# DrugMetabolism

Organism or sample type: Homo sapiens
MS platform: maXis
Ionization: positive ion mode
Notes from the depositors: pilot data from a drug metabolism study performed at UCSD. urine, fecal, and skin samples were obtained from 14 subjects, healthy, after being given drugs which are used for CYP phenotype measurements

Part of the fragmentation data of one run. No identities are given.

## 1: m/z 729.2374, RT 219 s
mass,rel. int.
223.0444,2
225.0574,3
241.0519,2
256.0052,2
257.0464,3
260.0346,2
269.0472,6
270.0536,2
275.0617,4
287.0582,10
289.0392,1
305.0677,5
323.0779,6
473.1588,2
499.1442,34
500.1465,13
501.1502,3
517.1532,100
518.1577,35
519.1587,8
521.1461,3
535.1575,1
540.1738,2
677.9064,1

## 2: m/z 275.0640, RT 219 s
mass,rel. int.
255.1948,1
258.0599,4
275.0647,100

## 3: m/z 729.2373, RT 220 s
mass,rel. int.
86.0967,1
120.0809,1
129.1010,1
207.1080,1
223.0416,2
224.0144,1
239.0345,1
241.0111,1
241.0654,1
245.0759,2
256.0003,2
257.0564,1
269.0473,5
270.0483,2
274.0216,2
275.0604,3
287.0533,3
305.0725,3
321.1896,1
323.0782,7
341.0923,3
448.2641,1
455.1375,1
499.1402,28
499.5142,1
500.1427,9
501.1501,2
517.0102,2
517.1516,100
518.1565,28
519.1586,4
521.1495,2
531.2775,1
535.1664,2
637.3138,1
700.1971,1

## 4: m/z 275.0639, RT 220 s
mass,rel. int.
90.9736,41
185.1265,24
230.2496,33
236.1370,42
256.2641,100
272.7240,29

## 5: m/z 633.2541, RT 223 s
mass,rel. int.
129.1000,11
199.0889,11
205.0953,9
216.8875,11
228.1267,8
235.1161,9
253.0920,7
255.1136,9
262.9204,6
263.1116,15
284.1101,7
286.1317,10
299.1357,48
300.1313,10
300.1616,12
307.1293,6
319.1361,7
371.1892,8
386.2045,7
425.0447,6
427.1514,23
429.1675,10
459.3431,8
480.0382,6
512.7798,7
518.1482,11
519.3005,7
529.9691,7
550.1008,9
555.4464,7
573.1603,6
589.2584,8
591.0760,6
613.2668,8
630.3513,6
633.2511,100

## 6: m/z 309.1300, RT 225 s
mass,rel. int.
84.9600,8
143.0112,6
178.8873,7
190.8558,6
248.8052,7
309.1342,100

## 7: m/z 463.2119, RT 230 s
mass,rel. int.
85.0299,5
88.8924,6
113.0267,7
141.0159,44
143.1326,4
158.9955,6
159.0284,9
165.0869,22
185.0841,4
191.1062,45
192.1105,6
199.0849,8
205.1199,58
217.1209,31
228.1400,6
231.0315,3
238.9246,7
245.1471,6
252.1183,4
270.1482,7
273.1811,3
279.2296,5
285.1930,5
287.2003,100
288.2010,26
289.2085,5
298.1991,5
298.8557,4
300.8026,4
349.1255,5
363.1370,3
367.1342,16
413.0279,4
428.2165,8
443.1792,4
447.2319,5

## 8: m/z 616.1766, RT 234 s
mass,rel. int.
140.0679,2
180.1114,2
238.9662,2
246.9776,2
250.7425,2
280.8952,1
285.1178,2
289.9461,2
290.0006,2
297.1311,2
331.9504,6
349.9662,2
353.9525,1
362.9355,2
379.1684,2
393.9710,2
395.0282,2
413.9816,2
434.8071,1
442.3059,2
455.9990,2
462.9364,2
476.0132,2
496.8373,1
498.1481,13
499.1305,2
535.2154,2
540.0142,4
555.1389,2
555.1766,2
557.1606,21
557.3035,2
558.1671,6
559.1739,4
614.1839,9
616.1757,100

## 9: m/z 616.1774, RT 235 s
mass,rel. int.
496.1572,1
497.1395,1
498.1464,9
499.1489,3
499.1862,1
500.1543,1
539.9982,1
555.1708,1
557.1652,19
558.1636,6
559.1657,1
587.3571,1
614.1831,6
616.1769,100

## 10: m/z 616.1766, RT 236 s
mass,rel. int.
496.1463,1
497.1443,1
498.1496,4
499.1551,1
500.1520,1
555.1627,1
557.1621,13
558.1652,4
559.1637,1
614.1794,6
616.1766,100

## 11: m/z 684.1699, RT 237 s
mass,rel. int.
84.0430,6
86.0956,8
110.0692,5
133.0839,5
158.0894,5
168.9329,5
217.0824,6
230.0748,6
255.1999,5
336.1791,6
347.7241,7
391.1868,6
449.1237,5
521.1342,12
522.1331,6
527.6587,5
529.2656,4
540.1658,5
555.0726,5
566.8644,4
571.0010,11
581.1454,5
588.8083,6
594.1780,7
597.2943,4
604.0335,4
612.1850,10
616.2103,4
625.1755,5
638.1612,6
639.0626,5
655.1948,7
656.1677,100
657.1737,28
658.1424,6
684.1777,6

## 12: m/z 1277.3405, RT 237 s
mass,rel. int.
292.0990,15
366.1398,22
571.1837,18
601.0912,14
615.1669,30
616.1761,33
682.1102,14
997.3368,14
1101.8116,14
1113.0402,14
1124.4425,14
1140.1866,17
1172.4452,14
1178.6381,15
1191.9493,14
1229.7164,19
1230.3760,15
1231.3574,59
1232.3557,100
1233.3574,20
1236.8268,24
1238.1952,13
1254.9115,18
1262.2587,17
1266.9326,19
1269.5740,17
1271.6349,14
1271.8346,14
1273.7888,14
1274.2194,15
1274.4904,37
1274.5654,14
1274.7734,23
1275.5646,16
1275.8289,26

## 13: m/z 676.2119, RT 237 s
mass,rel. int.
159.0906,4
201.0233,3
372.9984,3
387.6688,3
442.7283,3
443.2625,3
486.1582,4
493.7713,3
498.1552,4
517.6076,3
518.1298,3
521.3002,3
532.8190,3
557.1738,7
558.1572,6
560.9956,4
574.0598,3
593.1171,3
594.1769,4
595.1600,4
596.9628,3
597.4705,3
614.1983,7
616.1753,100
616.5958,4
617.1815,41
617.8260,3
618.1790,9
619.1755,4
634.1926,4
648.1169,3
656.1714,20
657.1735,7
658.1610,3
672.1393,4
674.1550,4

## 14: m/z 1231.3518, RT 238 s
mass,rel. int.
120.0799,32
288.1561,53
416.2141,80
556.2712,31
615.1713,43
616.1708,54
703.3528,34
1095.7545,35
1172.4337,35
1177.8317,44
1205.5248,32
1217.1627,34
1224.1144,44
1224.2092,35
1225.3046,34
1226.7563,57
1228.3220,55
1229.2166,35
1231.3561,100

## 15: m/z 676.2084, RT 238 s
mass,rel. int.
80.9452,5
227.0933,4
228.9686,3
246.9166,5
266.8824,4
309.1359,6
362.7915,3
374.7436,3
382.8317,4
387.8974,4
469.1915,4
498.7114,4
499.1566,5
500.7236,5
521.1398,5
524.6549,3
531.2657,5
534.8470,3
556.5118,5
557.1556,15
558.1621,4
559.0684,4
594.1965,4
614.1624,4
616.0944,5
616.1753,100
616.9749,4
617.1814,35
618.1790,4
624.8394,5
632.1734,4
634.1840,3
638.9890,5
656.1682,6
657.1771,13
674.1512,6

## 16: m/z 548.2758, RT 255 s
mass,rel. int.
105.1114,17
124.9983,7
167.9646,11
184.0734,27
234.9911,10
242.8626,12
261.1822,7
265.1013,12
283.0062,7
314.7565,9
328.9135,6
345.2229,10
351.1934,5
371.9478,5
385.2697,7
390.2068,7
408.2563,5
473.2020,13
476.0964,7
485.2087,10
485.8456,5
487.2068,13
493.1674,9
504.1876,8
505.2374,75
506.1354,8
506.2362,34
509.2812,7
511.0172,13
529.3260,9
545.3488,6
546.2554,100
546.3561,9
546.5215,10
548.2778,86

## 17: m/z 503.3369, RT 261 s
mass,rel. int.
123.1147,9
163.1449,9
173.0234,10
175.1517,9
185.1276,6
203.1776,8
267.9518,8
305.2019,7
332.2982,12
339.2343,7
341.8886,6
345.2725,8
358.3111,15
361.2877,9
363.2878,100
364.2762,7
369.2759,8
411.0388,4
421.1682,5
438.7257,6
441.1718,10
441.3084,8
442.1616,9
443.2481,6
449.2943,5
457.2541,8
458.1872,6
461.2639,9
465.3321,7
466.2993,10
469.3328,4
480.2726,10
481.3040,7
487.3104,8
500.3182,5
501.3396,7

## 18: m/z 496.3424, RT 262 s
mass,rel. int.
88.0746,2
90.9745,2
104.1070,22
124.9986,2
170.0238,3
184.0717,51
186.0766,2
205.0419,3
210.9638,2
240.0731,2
258.1013,2
291.1745,3
293.1696,3
310.9279,2
313.2739,4
332.2331,2
337.2155,2
348.7792,2
364.2486,2
366.2732,3
390.1940,3
392.9147,1
408.7476,3
437.1971,2
438.2022,4
455.2625,3
465.2552,4
472.7762,2
475.2427,2
478.3250,13
479.3323,5
481.1807,2
484.2310,2
492.0744,2
494.3633,3
496.3416,100

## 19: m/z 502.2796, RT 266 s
mass,rel. int.
119.0812,8
120.9678,16
195.0082,8
223.1330,7
247.1632,7
289.1520,6
299.2271,8
326.7707,12
332.9149,6
339.2963,21
341.2940,5
346.9497,4
363.2839,5
364.2952,5
440.8175,7
441.2420,28
442.1613,6
443.0858,7
446.2545,4
459.2462,100
460.2475,32
461.2481,6
465.3248,6
479.1157,10
485.2704,6

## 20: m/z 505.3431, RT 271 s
mass,rel. int.
190.9398,31
219.0964,37
223.0910,35
250.9664,29
278.0932,33
321.2379,33
333.2708,38
348.8287,22
351.1661,28
363.2780,24
371.2176,47
379.9711,33
386.2554,38
387.1625,56
389.1205,41
402.2517,29
408.2471,56
419.4046,34
430.3624,24
434.0611,29
447.9264,26
449.0044,23
453.2071,40
461.9209,45
467.2305,29
470.3260,24
473.3295,30
483.1374,38
487.3343,36
488.3450,30
489.1203,26
489.3252,44
502.3039,48
502.8107,50
503.2008,23
503.3169,100

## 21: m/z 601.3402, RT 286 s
mass,rel. int.
115.1125,6
115.9567,6
155.0114,8
226.9018,5
255.2096,8
277.2135,5
299.1340,5
336.9337,7
339.1531,8
341.2159,5
341.3065,100
342.3050,7
343.3209,6
343.8587,5
354.1922,8
397.2497,5
402.3915,6
415.1784,5
421.2638,13
459.7585,5
479.1579,5
498.1170,10
502.7186,5
505.3979,6
510.2808,6
540.8405,6
543.2780,5
553.2017,5
566.2636,6
566.3102,7
567.3389,5
583.3453,6
584.1557,6
584.3341,5
598.2542,5
599.4882,6

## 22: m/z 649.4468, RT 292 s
mass,rel. int.
184.0718,5
262.1840,4
267.8666,4
278.9262,6
279.2261,4
292.9966,6
320.2190,7
353.1847,6
395.2562,4
395.3300,3
411.2514,8
415.1691,4
435.9378,4
448.8234,5
452.3192,4
461.1352,6
477.3967,6
515.4213,3
529.1187,4
549.3749,6
563.0437,6
587.2101,7
591.0403,4
602.1987,8
603.3237,4
610.2501,7
611.3533,4
613.3996,10
615.2290,3
625.6862,5
630.4565,4
646.4144,5
646.7949,4
647.3337,3
647.4101,9
649.4521,100

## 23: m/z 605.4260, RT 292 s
mass,rel. int.
135.0347,7
165.0951,6
184.0706,5
195.0937,5
211.1697,5
255.0176,4
265.2186,4
284.2756,5
315.2410,5
341.9286,4
354.3574,4
360.1597,4
365.1637,4
376.1644,5
398.3309,6
407.3125,5
417.3351,4
418.9890,4
434.1748,4
462.9932,5
479.3145,5
485.2015,6
512.0858,4
517.3424,4
521.2648,4
536.1975,6
540.2863,5
543.3053,8
550.1306,5
552.2644,7
562.6854,4
565.1135,5
585.3304,4
588.4293,4
590.3986,4
605.4211,100

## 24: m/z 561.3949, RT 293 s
mass,rel. int.
132.0053,10
151.0349,6
158.0289,9
193.1203,9
223.0930,10
226.0107,10
252.2943,6
281.1343,6
281.2523,9
305.1667,8
321.2366,14
331.3029,7
339.1197,5
342.2127,10
346.0806,7
364.2245,6
390.2507,7
405.9345,7
421.7466,9
464.2919,9
467.3464,5
468.3817,10
468.4285,11
471.7565,8
495.2029,7
503.3080,8
519.2523,6
522.3067,8
527.3403,9
552.3694,11
559.2820,13
559.3444,9
559.4155,17
559.5095,8
559.7163,6
561.3998,100

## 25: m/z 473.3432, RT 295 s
mass,rel. int.
129.0907,4
165.1290,5
193.1539,6
201.1595,5
204.0579,8
246.1775,5
249.2132,7
273.1427,9
292.2357,5
324.0996,4
331.1227,6
337.1282,7
343.2208,4
362.8337,5
365.2677,6
379.2868,8
381.3121,6
411.2335,4
415.1716,5
415.2801,11
416.2137,5
419.3424,4
428.2296,5
433.8625,5
437.2572,5
441.3767,4
441.7655,6
447.3511,6
453.3542,6
471.2103,7
471.2952,12
473.3492,100

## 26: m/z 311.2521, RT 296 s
mass,rel. int.
80.9474,9
95.0848,3
99.0569,4
109.0986,4
129.8698,6
170.9941,5
174.9862,3
180.9575,4
190.8485,2
221.1096,5
231.2090,3
240.0087,4
246.1202,3
249.1445,6
250.9571,4
251.1963,3
254.1715,4
255.1217,5
255.2283,4
259.8613,3
267.1588,3
269.0776,3
270.1458,4
270.1982,3
270.2582,3
273.0091,3
274.1409,4
276.9160,3
280.2294,3
287.1526,8
293.2112,4
296.1076,5
309.1893,7
309.2337,7
309.2956,4
311.2534,100

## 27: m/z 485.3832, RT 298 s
mass,rel. int.
109.0997,52
133.0844,48
149.1327,52
179.1079,56
185.1323,45
205.1148,37
209.1493,52
221.9163,45
231.1732,48
241.1474,42
243.1825,34
263.1983,32
277.2137,55
281.2396,35
295.2222,56
299.2652,66
302.2401,42
312.7901,32
315.2814,65
319.0385,42
323.2165,48
359.2635,34
391.3570,38
401.3201,56
403.3509,85
412.2128,34
413.3458,73
421.3705,38
423.1976,42
429.3263,39
432.3669,48
442.3200,38
465.3529,34
467.3705,100
483.3072,49
483.3731,44

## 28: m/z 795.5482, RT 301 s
mass,rel. int.
184.0762,18
208.8892,8
250.1525,5
340.0422,11
358.2799,9
414.7069,7
419.7824,9
469.0589,5
475.2427,7
487.0760,9
488.3363,7
493.2333,9
496.1986,7
525.3151,9
532.3961,9
534.2297,8
567.2279,5
589.1961,7
630.5067,7
635.5363,12
667.9018,11
672.1597,6
686.1037,5
706.2379,8
706.3908,8
708.4564,7
709.9729,7
715.1198,12
739.5188,8
749.6001,6
755.1970,8
774.4943,5
791.3668,10
791.4818,9
795.5497,100

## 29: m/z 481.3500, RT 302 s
mass,rel. int.
95.0866,3
134.0177,2
151.1126,4
151.1451,2
155.1412,3
171.1783,3
183.9096,2
216.8832,2
221.1058,2
247.1703,2
261.9454,2
269.2065,2
281.2511,3
291.1598,2
295.2194,3
299.2561,2
301.2092,2
321.1544,2
321.2417,7
325.2513,2
339.2498,13
340.2235,2
369.1736,2
383.3851,3
411.3368,2
425.3066,2
429.3395,2
431.3602,2
444.3619,2
449.3543,2
455.2393,2
466.3939,2
467.3727,10
469.4585,2
479.3387,10
481.3492,100

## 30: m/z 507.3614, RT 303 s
mass,rel. int.
141.0900,6
149.0938,7
193.1243,8
229.1298,8
237.1437,10
242.1929,6
248.8923,6
259.2101,7
265.2111,6
279.0987,6
289.1327,6
293.2005,7
294.2429,16
307.2126,6
337.2290,7
339.2491,23
340.2525,6
341.2531,11
358.1266,6
385.3430,7
412.3388,6
415.3142,7
432.3703,8
445.3297,10
452.3449,11
459.3617,8
463.3787,6
473.3699,6
474.2533,7
475.3781,7
479.2063,6
490.2418,6
490.3008,6
505.2622,8
505.3504,20
507.3676,100
